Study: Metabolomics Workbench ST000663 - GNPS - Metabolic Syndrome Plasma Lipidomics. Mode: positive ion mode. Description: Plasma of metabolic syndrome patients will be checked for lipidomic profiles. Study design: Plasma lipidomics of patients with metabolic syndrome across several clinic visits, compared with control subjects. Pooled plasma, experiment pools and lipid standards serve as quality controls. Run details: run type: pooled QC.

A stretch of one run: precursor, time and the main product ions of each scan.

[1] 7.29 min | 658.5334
|mz|Relative intensity|
|---|---|
|269.229|8|
|287.243|9|
|337.270|100|
|339.287|21|
|361.267|16|
|551.291|4|
|593.359|7|
|623.414|5|
|623.501|50|
|641.533|23|
|658.533|76|

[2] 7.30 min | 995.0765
|mz|Relative intensity|
|---|---|
|184.072|24|
|807.617|100|

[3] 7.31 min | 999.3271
|mz|Relative intensity|
|---|---|
|221.084|6|
|223.064|9|
|266.999|8|
|267.999|4|
|281.051|27|
|282.052|12|
|297.082|8|
|299.061|8|
|341.018|28|
|342.018|15|
|355.070|84|
|356.071|55|
|359.028|6|
|371.101|100|
|372.102|65|
|415.037|6|
|416.034|5|
|429.088|65|
|430.090|55|
|445.120|61|
|446.120|51|
|503.106|29|
|504.108|33|
|519.137|11|
|520.138|12|
|726.163|5|
|948.220|6|
|964.252|83|
|996.070|5|

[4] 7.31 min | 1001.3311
|mz|Relative intensity|
|---|---|
|223.062|10|
|266.998|7|
|281.050|21|
|282.053|12|
|283.049|11|
|297.083|8|
|299.064|9|
|341.017|19|
|342.019|15|
|343.016|13|
|355.070|65|
|356.070|55|
|357.068|48|
|358.068|21|
|371.101|71|
|372.102|61|
|373.100|54|
|374.100|24|
|429.089|39|
|430.088|42|
|431.087|42|
|432.087|24|
|445.119|37|
|446.121|43|
|447.117|39|
|448.117|25|
|503.105|15|
|504.106|21|
|505.103|26|
|506.104|18|
|519.139|5|
|520.139|8|
|521.136|8|
|522.136|7|
|950.213|6|
|966.248|100|

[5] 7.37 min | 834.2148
|mz|Relative intensity|
|---|---|
|223.063|6|
|266.999|5|
|281.050|11|
|297.081|4|
|299.061|3|
|341.017|14|
|355.069|47|
|359.027|3|
|371.101|48|
|429.088|23|
|445.119|29|
|447.097|3|
|503.107|2|
|519.136|3|
|650.581|4|
|774.571|5|
|834.216|100|

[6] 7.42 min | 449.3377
|mz|Relative intensity|
|---|---|
|59.064|100|
|59.085|4|
|419.293|11|
|449.341|91|

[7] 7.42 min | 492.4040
|mz|Relative intensity|
|---|---|
|102.128|100|
|251.054|11|
|307.105|22|
|363.165|50|
|419.228|6|
|475.296|66|

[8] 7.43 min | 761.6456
|mz|Relative intensity|
|---|---|
|184.073|66|
|185.076|8|
|371.238|6|
|761.641|100|

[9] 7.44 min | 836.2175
|mz|Relative intensity|
|---|---|
|223.061|2|
|224.064|1|
|225.055|1|
|266.998|2|
|267.996|1|
|268.988|2|
|281.051|4|
|282.049|2|
|283.045|2|
|285.009|1|
|297.075|1|
|299.058|1|
|299.080|2|
|300.065|1|
|301.061|1|
|341.019|3|
|342.018|1|
|343.010|3|
|355.069|15|
|356.068|8|
|357.069|12|
|360.021|1|
|371.102|16|
|372.100|9|
|373.099|13|
|429.085|5|
|430.086|3|
|431.086|5|
|445.116|5|
|446.118|3|
|447.114|7|
|448.096|1|
|449.101|1|
|521.123|1|
|833.542|1|
|836.216|100|

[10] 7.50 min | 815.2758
|mz|Relative intensity|
|---|---|
|184.073|100|
|795.635|6|

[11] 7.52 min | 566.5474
|mz|Relative intensity|
|---|---|
|236.227|9|
|236.238|9|
|236.251|9|
|264.262|38|
|264.273|7|
|548.531|100|

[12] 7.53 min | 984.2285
|mz|Relative intensity|
|---|---|
|104.111|1|
|149.045|2|
|223.061|2|
|281.053|4|
|299.063|2|
|341.014|2|
|355.063|2|
|355.075|8|
|359.030|2|
|371.096|3|
|373.099|1|
|400.979|5|
|415.034|6|
|429.078|8|
|445.121|4|
|474.989|2|
|475.008|2|
|489.056|7|
|534.956|2|
|563.071|13|
|579.106|13|
|637.080|2|
|638.574|6|
|653.118|9|
|711.101|5|
|711.122|3|
|727.125|9|
|727.166|2|
|762.560|1|
|762.580|1|
|821.662|5|
|949.165|3|
|949.214|8|
|953.059|2|
|954.041|2|
|984.234|100|

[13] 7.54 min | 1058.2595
|mz|Relative intensity|
|---|---|
|221.082|1|
|223.066|1|
|266.995|1|
|281.051|3|
|297.078|1|
|299.056|1|
|341.018|3|
|355.069|13|
|359.034|1|
|371.099|7|
|400.987|1|
|415.037|2|
|429.086|11|
|445.121|4|
|475.010|1|
|489.057|3|
|503.107|4|
|505.080|1|
|519.138|1|
|549.015|1|
|563.078|3|
|577.123|2|
|579.108|2|
|637.074|2|
|637.107|1|
|653.120|4|
|711.117|1|
|727.138|2|
|785.147|1|
|799.184|1|
|801.164|1|
|1021.249|1|
|1023.200|2|
|1023.238|2|
|1054.874|1|
|1058.274|100|

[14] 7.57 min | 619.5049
|mz|Relative intensity|
|---|---|
|57.076|1|
|102.126|3|
|228.262|4|
|229.268|4|
|241.079|3|
|241.094|1|
|297.147|11|
|299.164|3|
|395.254|1|
|419.317|1|
|563.441|14|
|619.506|100|

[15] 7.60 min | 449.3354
|mz|Relative intensity|
|---|---|
|59.063|60|
|59.077|9|
|162.945|3|
|262.251|7|
|410.308|3|
|419.318|43|
|419.343|7|
|449.338|100|

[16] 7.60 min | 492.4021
|mz|Relative intensity|
|---|---|
|102.129|100|
|251.048|9|
|307.113|23|
|325.234|8|
|363.172|23|
|363.190|10|
|419.224|25|
|475.295|31|
|492.404|12|

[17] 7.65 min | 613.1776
|mz|Relative intensity|
|---|---|
|73.048|1|
|221.080|1|
|223.080|3|
|267.006|5|
|268.002|4|
|268.988|2|
|269.990|1|
|314.275|5|
|340.030|1|
|340.299|4|
|355.072|11|
|356.076|15|
|357.070|23|
|358.064|27|
|492.058|7|
|577.511|11|
|580.120|4|
|580.142|2|
|613.181|100|

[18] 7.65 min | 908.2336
|mz|Relative intensity|
|---|---|
|149.043|1|
|184.075|1|
|223.063|2|
|266.998|2|
|281.052|7|
|285.012|2|
|297.090|3|
|299.060|4|
|341.019|10|
|355.068|27|
|359.029|2|
|371.101|24|
|429.089|13|
|445.119|21|
|503.101|2|
|519.139|4|
|521.103|1|
|877.117|1|
|908.234|100|

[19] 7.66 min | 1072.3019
|mz|Relative intensity|
|---|---|
|221.084|5|
|223.063|5|
|266.999|6|
|281.051|18|
|285.010|2|
|295.103|3|
|297.082|7|
|299.061|6|
|341.017|17|
|355.069|48|
|359.028|5|
|371.100|59|
|415.036|6|
|429.088|45|
|445.119|53|
|503.106|30|
|519.138|14|
|577.125|9|
|593.155|3|
|667.174|2|
|799.178|4|
|815.210|4|
|1021.231|6|
|1037.266|50|
|1068.846|4|
|1072.300|100|

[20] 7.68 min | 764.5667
|mz|Relative intensity|
|---|---|
|102.129|18|
|253.250|1|
|579.533|17|
|764.575|100|

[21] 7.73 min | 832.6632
|mz|Relative intensity|
|---|---|
|184.071|1|
|355.071|1|
|612.608|5|
|626.588|4|
|630.630|8|
|649.517|3|
|750.563|5|
|750.597|4|
|792.527|1|
|803.106|6|
|803.141|2|
|829.977|1|
|832.653|100|

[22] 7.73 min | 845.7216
|mz|Relative intensity|
|---|---|
|184.073|23|
|652.599|31|
|769.660|5|
|776.573|6|
|776.592|11|
|787.599|5|
|787.664|100|
|845.717|20|

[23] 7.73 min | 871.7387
|mz|Relative intensity|
|---|---|
|184.075|20|
|752.597|5|
|811.661|26|
|812.581|7|
|813.681|100|

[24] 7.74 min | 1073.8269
|mz|Relative intensity|
|---|---|
|221.084|6|
|223.064|5|
|266.999|11|
|268.003|4|
|281.051|26|
|282.051|9|
|285.009|5|
|297.082|6|
|299.061|6|
|341.017|29|
|342.017|14|
|355.069|100|
|356.070|54|
|359.030|9|
|360.027|4|
|371.101|78|
|372.101|38|
|415.036|6|
|429.087|57|
|430.089|37|
|445.118|56|
|446.121|34|
|503.106|19|
|504.107|16|
|519.140|8|
|520.140|6|
|577.124|6|
|578.122|6|
|1022.242|6|
|1038.265|73|
|1039.266|5|

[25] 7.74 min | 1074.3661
|mz|Relative intensity|
|---|---|
|221.084|6|
|223.064|7|
|266.999|6|
|281.051|21|
|282.052|8|
|283.049|6|
|297.083|6|
|299.063|7|
|341.017|19|
|342.018|9|
|343.015|8|
|355.070|75|
|356.071|36|
|357.068|36|
|359.029|4|
|371.101|77|
|372.102|36|
|373.099|36|
|415.034|5|
|429.087|45|
|430.088|26|
|431.086|30|
|445.119|47|
|446.120|28|
|447.117|32|
|503.104|18|
|504.105|14|
|505.104|19|
|519.135|7|
|520.136|5|
|521.134|7|
|579.119|6|
|817.210|5|
|1023.227|9|
|1039.263|100|
|1070.848|5|

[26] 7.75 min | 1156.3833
|mz|Relative intensity|
|---|---|
|100.114|5|
|102.127|4|
|415.040|4|
|537.393|12|
|641.492|1|
|641.526|2|
|652.578|2|
|750.581|2|
|809.632|4|
|810.626|3|
|810.664|2|
|819.700|3|
|1096.227|4|
|1103.381|6|
|1156.374|100|

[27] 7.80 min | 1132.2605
|mz|Relative intensity|
|---|---|
|221.085|1|
|223.065|1|
|281.051|3|
|297.082|1|
|299.060|1|
|341.019|2|
|355.069|10|
|371.101|6|
|400.982|2|
|415.037|3|
|429.089|8|
|431.063|1|
|445.119|3|
|475.008|1|
|489.054|4|
|503.105|4|
|505.087|3|
|519.134|1|
|563.073|4|
|579.103|4|
|637.092|4|
|653.119|4|
|711.104|1|
|727.146|3|
|785.129|1|
|801.161|2|
|809.652|2|
|819.679|1|
|835.658|2|
|835.692|1|
|859.141|1|
|875.165|1|
|1081.187|1|
|1097.232|13|
|1128.644|1|
|1132.271|100|

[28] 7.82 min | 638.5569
|mz|Relative intensity|
|---|---|
|337.270|4|
|339.293|13|
|340.290|11|
|341.298|8|
|602.515|7|
|603.526|100|
|621.313|8|
|621.529|16|
|638.556|19|

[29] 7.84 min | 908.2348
|mz|Relative intensity|
|---|---|
|223.063|3|
|266.999|3|
|281.051|9|
|297.083|4|
|299.062|3|
|341.017|11|
|355.069|37|
|359.027|2|
|371.101|39|
|415.038|2|
|429.088|18|
|445.119|26|
|503.106|4|
|519.138|5|
|521.117|2|
|908.234|100|

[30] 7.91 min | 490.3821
|mz|Relative intensity|
|---|---|
|83.095|14|
|100.111|92|
|113.059|8|
|149.019|15|
|371.248|100|
|473.137|16|

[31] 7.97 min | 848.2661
|mz|Relative intensity|
|---|---|
|223.065|3|
|266.997|6|
|281.053|11|
|285.012|5|
|297.084|3|
|299.070|4|
|341.012|9|
|355.070|34|
|359.032|5|
|371.100|36|
|415.039|3|
|429.063|2|
|429.094|13|
|445.117|21|
|503.113|3|
|519.143|4|
|667.167|2|
|823.653|3|
|827.326|4|
|848.270|100|

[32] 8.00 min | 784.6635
|mz|Relative intensity|
|---|---|
|184.074|46|
|236.235|8|
|264.271|15|
|579.522|11|
|586.598|15|
|604.572|5|
|604.601|36|
|643.604|11|
|725.555|6|
|766.648|100|
|784.662|64|

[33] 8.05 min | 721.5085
|mz|Relative intensity|
|---|---|
|59.061|12|
|59.069|3|
|184.074|6|
|721.510|100|

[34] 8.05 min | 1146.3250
|mz|Relative intensity|
|---|---|
|221.084|5|
|223.062|3|
|266.998|4|
|281.051|14|
|295.103|3|
|297.082|5|
|299.061|4|
|341.017|13|
|355.068|39|
|359.027|4|
|369.121|2|
|371.100|45|
|415.035|5|
|429.086|41|
|445.118|43|
|503.106|23|
|519.137|12|
|577.123|7|
|593.156|2|
|651.141|4|
|741.191|3|
|873.195|3|
|889.228|4|
|1095.252|6|
|1111.284|51|
|1142.627|3|
|1146.319|100|

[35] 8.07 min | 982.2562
|mz|Relative intensity|
|---|---|
|223.064|1|
|266.998|2|
|281.050|4|
|297.082|2|
|299.060|1|
|341.018|5|
|355.069|19|
|359.029|2|
|371.100|25|
|429.087|12|
|445.118|14|
|503.101|2|
|519.138|3|
|982.250|100|

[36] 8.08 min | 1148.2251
|mz|Relative intensity|
|---|---|
|221.083|7|
|223.063|5|
|266.998|5|
|281.050|19|
|282.051|7|
|283.048|5|
|297.082|7|
|299.062|7|
|341.017|16|
|342.018|7|
|343.014|7|
|355.069|61|
|356.070|32|
|357.067|28|
|359.027|4|
|371.100|69|
|372.101|36|
|373.098|32|
|429.086|54|
|430.088|31|
|431.085|31|
|445.118|50|
|446.119|28|
|447.116|30|
|503.105|19|
|504.105|13|
|505.102|15|
|519.136|9|
|520.135|6|
|521.134|8|
|579.122|5|
|875.188|4|
|891.225|5|
|1097.250|11|
|1113.280|100|
|1144.609|6|

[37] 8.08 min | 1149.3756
|mz|Relative intensity|
|---|---|
|221.083|5|
|223.062|5|
|281.050|14|
|282.051|8|
|283.048|6|
|297.082|5|
|299.063|6|
|341.017|12|
|342.018|8|
|343.015|7|
|355.069|47|
|356.071|36|
|357.067|30|
|358.068|12|
|371.100|52|
|372.102|39|
|373.099|32|
|374.099|12|
|429.087|36|
|430.089|34|
|431.086|29|
|432.086|14|
|445.119|32|
|446.120|31|
|447.117|27|
|448.116|13|
|503.105|10|
|504.106|13|
|505.103|12|
|506.103|8|
|519.137|5|
|520.138|6|
|521.137|6|
|1098.250|11|
|1114.281|100|
|1145.617|6|

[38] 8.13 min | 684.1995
|mz|Relative intensity|
|---|---|
|147.066|2|
|207.032|3|
|221.085|7|
|225.042|2|
|266.999|3|
|281.052|4|
|295.104|2|
|341.017|26|
|355.070|17|
|359.028|4|
|400.983|3|
|429.089|37|
|684.202|100|

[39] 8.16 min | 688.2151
|mz|Relative intensity|
|---|---|
|147.067|4|
|149.046|6|
|207.034|9|
|208.031|6|
|209.029|8|
|221.087|14|
|222.088|14|
|223.082|10|
|224.094|8|
|225.044|10|
|227.039|10|
|269.002|5|
|269.999|8|
|281.061|9|
|341.024|21|
|342.016|12|
|342.031|16|
|343.017|55|
|344.019|35|
|345.018|28|
|355.075|22|
|356.065|11|
|357.069|38|
|358.073|8|
|359.033|7|
|359.069|30|
|361.020|17|
|402.990|17|
|404.969|7|
|429.089|33|
|430.086|30|
|431.087|100|
|432.086|63|
|433.081|87|
|478.988|5|
|644.540|9|

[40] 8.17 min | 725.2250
|mz|Relative intensity|
|---|---|
|59.064|16|
|59.074|3|
|725.228|100|
